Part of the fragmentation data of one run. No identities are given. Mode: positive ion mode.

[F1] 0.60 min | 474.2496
[414.208, 999]
[88.077, 425]
[59.063, 386]
[387.180, 133]
[432.207, 81]
[195.032, 61]
[267.133, 52]
[60.066, 46]
[105.071, 36]
[432.224, 17]

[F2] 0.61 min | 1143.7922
[393.286, 999]
[768.536, 778]
[376.259, 508]
[751.512, 300]
[1143.789, 181]

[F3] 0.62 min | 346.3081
[346.308, 999]
[329.007, 362]
[59.063, 241]
[98.985, 214]
[254.249, 188]
[91.056, 148]
[329.093, 130]
[174.992, 109]
[251.001, 91]
[277.221, 85]
[252.998, 79]
[329.159, 71]
[176.987, 68]
[329.187, 67]
[293.210, 54]
[293.249, 45]
[251.182, 33]
[328.208, 29]
[177.132, 28]
[83.088, 26]
[100.110, 26]
[202.102, 22]

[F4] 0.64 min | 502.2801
[502.283, 999]
[415.215, 212]
[88.077, 199]
[119.087, 96]
[485.361, 54]
[485.333, 36]
[135.084, 30]
[281.133, 21]
[373.186, 20]
[177.135, 18]
[131.070, 15]
[70.067, 15]
[147.072, 13]
[315.181, 10]
[277.209, 9]
[59.051, 9]
[442.258, 9]
[147.082, 8]
[184.062, 8]
[233.187, 6]
[127.121, 6]
[91.055, 5]

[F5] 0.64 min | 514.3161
[514.316, 999]
[100.114, 182]
[415.213, 121]
[119.086, 84]
[416.216, 23]
[83.087, 20]
[281.138, 18]
[135.079, 15]
[414.212, 14]
[512.672, 13]
[139.123, 8]
[295.120, 7]
[414.244, 6]
[397.194, 6]
[55.058, 6]
[147.066, 6]

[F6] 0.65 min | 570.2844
[195.036, 999]
[570.287, 853]
[116.969, 138]
[152.994, 31]
[376.255, 30]
[134.980, 28]
[535.330, 13]
[371.240, 12]
[365.236, 11]

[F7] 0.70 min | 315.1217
[149.061, 999]
[280.239, 660]
[105.034, 227]
[254.979, 173]
[298.247, 137]
[194.965, 95]
[232.994, 74]
[77.040, 48]
[262.221, 47]
[81.076, 47]
[135.115, 45]
[92.059, 37]
[165.129, 33]
[122.106, 32]
[148.124, 32]
[242.186, 30]
[82.076, 29]
[109.097, 27]
[59.064, 25]
[152.152, 24]
[137.130, 23]
[95.086, 22]

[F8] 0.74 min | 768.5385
[376.261, 999]
[393.287, 511]
[768.536, 161]
[751.510, 88]

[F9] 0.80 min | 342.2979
[342.297, 999]
[301.085, 511]
[325.204, 379]
[307.263, 187]
[297.246, 165]
[146.062, 160]
[307.205, 155]
[279.195, 154]
[240.989, 146]
[209.121, 139]
[133.100, 138]
[306.264, 135]
[324.259, 133]
[221.209, 131]
[289.248, 125]
[307.282, 116]
[279.099, 114]
[279.233, 111]
[121.105, 109]
[325.278, 106]
[325.245, 100]
[325.168, 100]

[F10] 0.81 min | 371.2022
[293.178, 999]
[311.188, 841]
[195.037, 761]
[116.968, 523]
[59.063, 287]
[329.198, 183]
[268.259, 153]
[100.112, 148]
[329.009, 141]
[336.228, 134]
[268.953, 116]
[310.997, 104]
[353.037, 75]
[101.116, 75]
[336.261, 73]
[184.856, 71]
[292.239, 68]
[354.230, 65]
[134.978, 59]
[118.984, 54]
[159.014, 48]
[318.239, 48]

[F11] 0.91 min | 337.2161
[319.194, 999]
[279.092, 658]
[216.949, 413]
[59.062, 223]
[319.220, 151]
[201.045, 143]
[277.042, 134]
[301.216, 112]
[237.077, 112]
[277.025, 74]
[320.166, 72]
[116.968, 72]
[174.924, 69]
[295.192, 69]
[256.965, 68]
[195.042, 68]
[137.062, 57]
[209.153, 47]
[207.115, 46]
[198.957, 46]
[256.971, 45]
[193.159, 45]

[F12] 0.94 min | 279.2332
[98.976, 999]
[158.996, 748]
[201.046, 537]
[159.032, 347]
[149.024, 314]
[219.054, 171]
[279.233, 146]
[219.019, 85]
[177.007, 79]
[173.053, 57]
[219.089, 55]
[177.044, 48]
[205.085, 30]
[261.222, 25]
[121.027, 25]
[116.987, 25]
[77.040, 22]
[158.014, 20]
[171.036, 20]
[237.065, 18]
[233.224, 17]
[54.987, 16]

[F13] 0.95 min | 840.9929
[840.997, 999]
[823.540, 361]
[709.921, 278]
[783.464, 273]
[263.139, 152]
[277.217, 145]
[653.380, 135]
[467.319, 131]
[647.064, 119]
[783.439, 76]
[133.083, 39]
[116.072, 37]
[177.111, 36]
[839.406, 34]
[811.437, 33]
[797.351, 33]
[783.970, 33]
[778.994, 33]
[649.852, 30]
[439.313, 25]
[823.576, 22]
[798.433, 22]

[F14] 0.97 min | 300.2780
[300.279, 999]
[58.067, 328]
[140.143, 249]
[209.151, 116]
[235.167, 114]
[263.734, 75]
[275.201, 48]
[261.183, 44]
[240.138, 17]
[282.249, 15]
[139.073, 14]
[283.173, 14]
[171.126, 14]
[259.065, 13]
[123.117, 13]
[259.170, 13]
[283.260, 12]
[165.087, 11]
[153.088, 11]
[134.073, 11]
[179.103, 10]
[193.120, 10]

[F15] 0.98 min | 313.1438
[149.023, 999]
[91.055, 549]
[205.088, 282]
[313.141, 250]
[193.098, 202]
[296.258, 148]
[295.224, 147]
[149.064, 70]
[121.031, 63]
[169.121, 59]
[100.110, 46]
[296.229, 39]
[118.086, 25]
[278.207, 19]

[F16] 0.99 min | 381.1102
[381.114, 999]
[321.137, 220]
[257.140, 101]
[260.952, 91]
[59.067, 90]
[240.986, 87]
[195.041, 74]
[239.003, 65]
[239.129, 64]
[172.940, 42]
[59.059, 19]
[339.149, 13]

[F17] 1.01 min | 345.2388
[345.241, 999]
[328.081, 438]
[327.232, 159]
[262.983, 83]
[327.174, 65]
[59.062, 55]
[195.034, 55]
[153.058, 45]
[216.095, 44]
[328.211, 44]
[327.079, 44]
[131.088, 40]
[231.116, 37]
[222.105, 36]
[181.011, 24]
[216.101, 18]
[131.080, 14]
[207.083, 13]
[251.136, 10]
[241.067, 9]
[233.040, 9]
[221.089, 9]

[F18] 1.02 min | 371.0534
[195.035, 999]
[59.063, 711]
[268.263, 591]
[116.967, 487]
[329.009, 283]
[268.945, 182]
[59.079, 180]
[353.073, 167]
[237.085, 137]
[353.043, 125]
[184.852, 91]
[134.982, 26]

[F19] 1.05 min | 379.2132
[214.953, 999]
[149.024, 727]
[258.968, 623]
[258.942, 581]
[280.100, 519]
[59.061, 502]
[279.092, 362]
[217.016, 359]
[256.958, 270]
[249.077, 196]
[343.278, 172]
[154.927, 154]
[195.037, 130]
[101.059, 125]
[173.092, 122]
[275.006, 103]
[172.945, 82]
[256.968, 50]

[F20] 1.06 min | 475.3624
[475.365, 999]
[376.259, 499]
[363.176, 130]
[249.184, 106]
[376.288, 79]
[100.112, 68]
[307.108, 50]
[195.036, 45]
[441.993, 38]
[302.191, 37]
[419.246, 29]
[415.136, 29]
[339.892, 20]
[313.219, 13]
[293.190, 12]
[59.061, 6]

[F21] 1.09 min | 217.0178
[217.018, 999]
[98.974, 105]
[158.014, 33]
[200.201, 24]
[118.082, 17]
[189.094, 14]
[89.091, 13]
[135.083, 12]
[111.046, 7]

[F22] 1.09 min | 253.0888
[195.035, 999]
[116.968, 703]
[59.063, 348]
[253.088, 88]
[134.979, 42]
[114.954, 38]
[152.989, 27]
[88.936, 27]
[235.207, 13]
[236.179, 12]
[198.224, 11]
[195.076, 11]

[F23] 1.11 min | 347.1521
[347.154, 999]
[287.142, 328]
[329.253, 263]
[329.182, 211]
[265.146, 182]
[302.263, 101]
[59.064, 74]
[330.155, 70]
[174.126, 51]
[100.112, 39]

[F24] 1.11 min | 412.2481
[100.113, 999]
[412.252, 501]
[293.005, 185]
[217.019, 178]
[395.263, 168]
[232.981, 117]
[218.025, 101]
[250.998, 89]
[83.087, 86]
[352.040, 76]
[149.021, 64]
[55.060, 41]
[294.008, 40]
[271.165, 38]
[311.014, 36]
[377.282, 34]
[300.276, 30]
[232.999, 27]
[128.117, 26]
[395.237, 23]
[395.319, 23]
[310.172, 20]

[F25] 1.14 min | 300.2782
[300.279, 999]
[140.143, 310]
[58.067, 303]
[235.167, 111]
[209.151, 101]
[263.735, 72]
[275.197, 38]
[261.184, 31]
[283.178, 21]
[282.251, 16]
[153.090, 16]
[55.056, 12]
[193.126, 11]
[171.125, 10]
[57.072, 9]
[134.069, 9]
[205.118, 9]
[139.071, 8]
[282.284, 8]
[259.170, 8]
[123.117, 8]
[283.120, 7]

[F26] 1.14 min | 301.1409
[301.141, 999]
[58.068, 423]
[140.143, 288]
[264.234, 140]
[180.979, 133]
[209.152, 114]
[141.148, 107]
[236.167, 96]
[235.167, 88]
[59.071, 54]
[165.976, 44]
[210.154, 43]
[241.037, 39]
[261.190, 27]
[275.195, 26]
[276.202, 26]
[284.227, 25]
[127.078, 19]
[153.089, 19]
[81.072, 17]
[283.203, 16]
[263.730, 16]

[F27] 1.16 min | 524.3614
[524.360, 999]
[515.845, 445]
[339.283, 212]
[339.302, 198]
[516.322, 72]
[89.059, 67]
[127.147, 60]
[423.137, 58]
[506.282, 48]
[452.776, 45]
[244.269, 44]
[177.110, 42]
[133.085, 41]
[85.103, 32]
[157.092, 27]
[291.236, 24]
[121.065, 23]
[247.209, 22]
[57.072, 21]
[209.112, 20]
[73.069, 18]
[107.084, 15]

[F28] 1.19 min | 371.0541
[371.058, 999]
[195.037, 766]
[116.968, 545]
[59.063, 377]
[329.011, 226]
[268.953, 184]
[268.261, 184]
[353.046, 164]
[310.992, 110]
[353.265, 70]
[232.984, 57]
[145.101, 45]
[292.997, 43]
[129.057, 42]
[274.868, 41]
[311.019, 22]
[192.893, 17]
[152.985, 15]

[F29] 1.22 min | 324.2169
[149.023, 999]
[279.157, 925]
[324.218, 846]
[205.087, 720]
[306.257, 579]
[279.093, 360]
[279.179, 349]
[264.013, 179]
[307.178, 172]
[307.261, 129]
[265.146, 120]
[265.158, 80]
[115.077, 79]
[59.053, 75]
[195.040, 69]
[102.970, 50]
[307.140, 43]
[289.215, 42]
[173.052, 32]
[88.077, 23]

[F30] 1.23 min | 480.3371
[480.333, 999]
[337.272, 262]
[471.818, 224]
[291.235, 210]
[463.303, 135]
[281.049, 93]
[177.113, 88]
[463.130, 82]
[247.210, 71]
[339.256, 70]
[121.066, 69]
[85.102, 64]
[371.097, 54]
[237.085, 54]
[71.084, 53]
[343.199, 52]
[223.051, 47]
[273.221, 46]
[147.078, 42]
[207.030, 40]
[57.072, 37]
[165.090, 36]

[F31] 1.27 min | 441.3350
[441.332, 999]
[59.062, 309]
[195.037, 145]
[116.969, 44]
[381.248, 39]
[320.989, 36]
[260.952, 33]
[300.267, 23]
[172.939, 18]
[420.973, 14]
[321.214, 12]

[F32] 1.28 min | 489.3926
[472.333, 999]
[360.210, 361]
[278.219, 133]
[359.211, 117]
[234.194, 81]
[133.087, 72]
[121.064, 68]
[165.091, 64]
[277.218, 60]
[166.093, 55]
[177.113, 52]
[89.059, 45]
[233.190, 43]
[390.323, 40]
[210.123, 38]
[195.034, 36]
[209.116, 35]
[322.246, 29]
[122.068, 28]
[487.789, 26]
[57.074, 24]
[471.327, 24]

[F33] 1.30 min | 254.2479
[254.248, 999]
[195.037, 447]
[116.967, 407]
[196.040, 377]
[117.972, 135]
[224.235, 135]
[59.063, 115]
[236.237, 102]
[237.162, 58]
[88.937, 57]
[60.066, 56]
[152.988, 47]
[83.087, 31]
[92.939, 28]
[198.128, 24]
[193.917, 23]
[201.164, 23]
[114.951, 22]
[117.864, 18]
[69.071, 17]
[55.056, 17]
[100.112, 17]

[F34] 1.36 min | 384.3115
[384.308, 999]
[325.273, 376]
[367.282, 264]
[349.310, 161]
[271.153, 104]
[272.157, 95]
[59.065, 84]
[59.050, 66]
[367.338, 66]
[100.114, 63]
[331.293, 63]
[221.083, 51]
[191.182, 48]
[175.132, 46]
[149.023, 42]
[69.075, 38]
[97.102, 34]
[83.095, 31]
[67.054, 28]
[98.979, 23]
[147.106, 14]
[59.061, 13]

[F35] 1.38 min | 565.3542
[565.352, 999]
[371.053, 691]
[195.036, 345]
[329.012, 82]
[313.154, 63]
[310.989, 55]
[311.003, 47]
[371.264, 45]
[505.198, 36]
[116.973, 30]
[504.198, 30]
[485.198, 27]
[478.288, 21]
[295.006, 17]
[184.071, 16]
[371.240, 14]
[59.064, 13]
[268.949, 12]
[375.250, 9]
[263.053, 8]

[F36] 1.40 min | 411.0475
[217.019, 999]
[291.164, 705]
[351.188, 153]
[309.172, 104]
[411.051, 83]
[149.024, 26]
[232.979, 21]
[291.190, 17]
[292.164, 17]
[150.025, 15]
[390.975, 14]
[307.149, 13]
[209.034, 12]
[243.156, 11]
[221.080, 11]
[358.289, 10]
[352.035, 10]

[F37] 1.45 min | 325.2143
[325.214, 999]
[267.165, 195]
[247.074, 192]
[307.265, 177]
[191.083, 73]
[105.039, 70]
[195.032, 59]
[285.173, 52]
[116.967, 51]
[233.190, 49]
[307.232, 47]
[265.154, 44]
[208.172, 39]
[280.091, 39]
[119.083, 35]
[175.080, 31]
[180.171, 26]
[261.266, 25]
[308.274, 20]
[189.068, 18]
[226.175, 17]
[67.055, 17]

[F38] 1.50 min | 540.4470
[540.443, 999]
[327.199, 438]
[479.184, 202]
[195.040, 141]
[372.988, 112]
[346.264, 108]
[479.193, 106]
[184.071, 85]
[283.183, 81]
[133.085, 77]
[523.427, 66]
[89.060, 59]
[184.082, 52]
[523.315, 44]
[443.174, 41]
[177.113, 38]
[280.264, 32]
[100.115, 29]
[192.953, 27]
[436.133, 20]
[423.281, 20]
[104.108, 20]

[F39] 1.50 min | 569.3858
[510.267, 999]
[341.181, 936]
[364.294, 297]
[146.980, 262]
[465.142, 174]
[511.218, 146]
[509.257, 125]
[317.175, 124]
[184.076, 97]
[147.983, 95]
[386.290, 63]
[386.272, 62]
[449.229, 51]
[567.516, 51]
[509.174, 49]
[507.166, 48]
[428.309, 45]
[375.345, 42]
[195.036, 38]
[511.192, 36]
[341.228, 30]
[552.375, 25]

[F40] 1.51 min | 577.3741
[517.354, 999]
[577.376, 304]
[535.369, 200]
[349.165, 150]
[480.400, 60]
[517.233, 58]
[323.197, 41]
[497.419, 35]
[517.199, 34]
[456.194, 31]
[476.170, 27]
[519.315, 24]
[195.036, 24]
[478.292, 21]
[518.362, 21]
[457.207, 20]
[568.840, 20]
[456.172, 16]
[367.173, 15]
[495.349, 14]
[560.376, 14]
[314.288, 14]

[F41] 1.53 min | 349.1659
[349.169, 999]
[307.976, 92]
[289.150, 89]
[331.946, 71]
[289.254, 67]
[285.264, 66]
[267.157, 64]
[91.056, 50]
[289.166, 44]
[254.190, 42]
[314.273, 23]

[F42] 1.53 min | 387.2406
[267.163, 999]
[285.174, 302]
[327.187, 200]
[370.118, 48]
[327.214, 42]
[266.319, 35]
[345.187, 34]
[327.082, 28]
[268.168, 23]
[387.240, 22]
[345.206, 22]
[98.977, 20]
[206.928, 16]
[345.223, 13]
[351.222, 11]
[328.083, 10]

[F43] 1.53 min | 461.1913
[461.191, 999]
[232.981, 372]
[357.170, 303]
[341.176, 185]
[250.987, 78]
[146.876, 62]
[401.207, 44]
[148.888, 40]
[317.176, 39]
[59.064, 34]
[172.924, 10]

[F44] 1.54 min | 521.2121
[461.197, 999]
[184.073, 939]
[232.982, 443]
[185.077, 247]
[479.218, 226]
[195.036, 163]
[479.188, 119]
[503.328, 98]
[104.108, 92]
[116.965, 83]
[503.340, 79]
[250.993, 75]
[401.174, 58]
[293.019, 56]
[521.205, 50]
[502.330, 49]
[148.893, 44]
[357.168, 41]
[86.097, 34]
[480.192, 32]
[105.114, 30]
[125.004, 28]

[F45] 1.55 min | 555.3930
[267.163, 999]
[495.371, 821]
[497.345, 566]
[497.284, 482]
[285.169, 303]
[184.072, 201]
[435.148, 196]
[495.225, 195]
[361.235, 119]
[496.340, 111]
[366.304, 96]
[345.193, 93]
[555.386, 88]
[497.319, 84]
[513.388, 43]
[184.087, 34]
[502.305, 28]
[451.160, 27]
[328.100, 23]
[327.191, 23]
[185.077, 17]
[133.096, 14]

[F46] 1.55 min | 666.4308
[184.074, 999]
[288.291, 746]
[606.296, 215]
[338.164, 160]
[303.125, 152]
[648.394, 148]
[568.355, 138]
[124.997, 130]
[606.401, 107]
[86.114, 81]
[657.908, 74]
[606.429, 71]
[352.242, 54]

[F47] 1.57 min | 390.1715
[195.036, 999]
[196.040, 974]
[116.966, 460]
[372.055, 455]
[355.292, 342]
[372.169, 231]
[308.153, 178]
[117.069, 170]
[228.068, 159]
[117.970, 151]
[372.156, 110]
[332.150, 107]
[181.098, 84]
[373.306, 75]
[134.977, 71]
[203.076, 67]
[205.064, 50]
[254.082, 50]
[245.228, 49]
[263.241, 49]
[152.991, 48]
[370.965, 45]

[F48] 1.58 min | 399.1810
[399.183, 999]
[296.295, 216]
[338.971, 121]
[256.965, 88]
[299.160, 84]
[217.018, 81]
[199.075, 77]
[339.174, 56]
[382.162, 32]
[180.974, 29]
[55.057, 28]
[265.155, 27]
[59.067, 19]
[297.199, 19]
[59.062, 13]
[382.197, 11]
[363.323, 10]
[339.162, 10]
[83.085, 10]
[211.114, 8]
[143.031, 7]

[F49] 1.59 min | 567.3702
[373.213, 999]
[567.363, 188]
[367.194, 127]
[507.239, 115]
[509.297, 81]
[373.279, 49]
[238.996, 40]
[217.017, 38]
[184.071, 35]
[288.297, 29]
[509.332, 29]
[507.129, 29]
[373.168, 25]
[195.033, 12]

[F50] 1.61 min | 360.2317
[300.203, 999]
[360.236, 995]
[163.077, 469]
[343.102, 272]
[299.202, 224]
[342.242, 169]
[105.032, 149]
[343.146, 113]
[129.068, 104]
[325.276, 83]
[117.069, 50]
[58.066, 47]
[55.055, 45]
[81.068, 41]
[324.357, 41]
[95.085, 15]

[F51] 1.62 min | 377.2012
[317.180, 999]
[256.963, 230]
[377.201, 47]
[335.180, 34]
[195.033, 32]
[317.725, 20]
[274.978, 19]
[129.057, 17]
[80.951, 14]
[318.177, 13]
[59.066, 13]
[342.306, 10]

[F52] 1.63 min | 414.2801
[294.182, 999]
[293.181, 329]
[354.203, 195]
[312.193, 167]
[397.293, 166]
[271.154, 152]
[100.112, 138]
[311.192, 56]
[414.275, 49]
[379.285, 48]
[353.202, 42]
[121.064, 33]
[287.235, 29]
[269.222, 22]
[372.214, 19]
[133.087, 19]
[165.098, 17]
[209.116, 16]
[223.096, 16]
[177.109, 15]
[291.229, 14]
[294.010, 13]

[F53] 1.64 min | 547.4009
[184.074, 999]
[293.180, 594]
[487.208, 281]
[185.077, 255]
[311.191, 84]
[529.349, 82]
[232.984, 56]
[125.000, 43]
[488.273, 28]
[86.098, 24]
[250.993, 17]

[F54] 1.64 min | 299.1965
[299.195, 999]
[281.266, 267]
[187.002, 135]
[130.938, 76]
[96.951, 46]
[243.066, 43]
[239.000, 27]
[251.274, 22]
[281.296, 18]
[251.249, 17]
[226.172, 17]
[263.269, 13]
[95.080, 11]
[59.064, 11]
[57.075, 10]
[152.908, 10]
[83.070, 10]
[282.246, 9]
[69.070, 9]
[118.919, 9]
[217.017, 8]
[91.059, 8]

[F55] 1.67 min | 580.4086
[522.355, 999]
[184.074, 521]
[580.409, 140]
[504.345, 45]
[125.000, 14]
[520.688, 14]

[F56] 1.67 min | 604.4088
[546.356, 999]
[544.339, 404]
[184.073, 383]
[604.409, 122]
[485.263, 93]
[528.345, 31]
[339.290, 28]
[146.982, 18]
[519.325, 13]

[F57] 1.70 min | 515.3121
[515.313, 999]
[478.330, 159]
[313.277, 144]
[485.780, 92]
[104.109, 81]
[497.084, 64]
[476.778, 62]
[351.033, 53]
[478.272, 52]
[497.067, 42]
[260.933, 38]
[316.954, 38]
[498.358, 32]
[455.181, 30]
[180.958, 26]
[162.945, 24]
[261.238, 23]
[261.251, 23]
[240.108, 22]
[511.144, 21]
[456.271, 20]
[455.163, 20]

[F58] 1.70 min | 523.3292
[184.074, 999]
[185.076, 319]
[505.349, 87]
[125.000, 60]
[86.097, 29]
[521.688, 12]

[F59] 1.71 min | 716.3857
[522.355, 999]
[184.073, 275]
[716.388, 218]
[544.343, 48]
[504.331, 21]
[485.254, 17]
[657.339, 12]

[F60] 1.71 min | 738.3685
[544.337, 999]
[485.264, 215]
[738.365, 131]
[339.291, 34]
[146.980, 27]

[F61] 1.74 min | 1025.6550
[522.354, 999]
[1025.658, 462]
[184.073, 105]
[546.354, 66]
[545.339, 19]
[544.338, 17]
[504.353, 12]
[520.688, 11]

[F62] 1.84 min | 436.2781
[419.353, 999]
[383.329, 860]
[436.279, 667]
[376.190, 531]
[419.313, 467]
[401.342, 463]
[149.025, 251]
[195.040, 243]
[219.214, 203]
[365.326, 196]
[113.062, 152]
[293.178, 132]
[401.306, 120]
[123.118, 114]
[319.205, 102]
[269.226, 94]
[418.297, 93]
[187.144, 82]
[419.229, 82]
[59.062, 79]
[71.086, 77]
[242.064, 71]

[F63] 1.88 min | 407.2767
[149.023, 999]
[347.184, 372]
[325.214, 288]
[407.275, 270]
[167.035, 129]
[279.161, 128]
[282.053, 61]
[129.130, 60]
[298.086, 60]
[390.231, 48]
[207.031, 47]
[348.194, 46]
[224.066, 41]
[69.072, 41]
[365.212, 38]
[71.087, 37]
[347.219, 37]
[349.205, 34]
[349.219, 34]
[111.116, 31]
[281.064, 30]
[389.277, 26]

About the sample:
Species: Homo sapiens
Strain: HepG2
Material: cultured liver cells
Method: positive mode QTOF
Title: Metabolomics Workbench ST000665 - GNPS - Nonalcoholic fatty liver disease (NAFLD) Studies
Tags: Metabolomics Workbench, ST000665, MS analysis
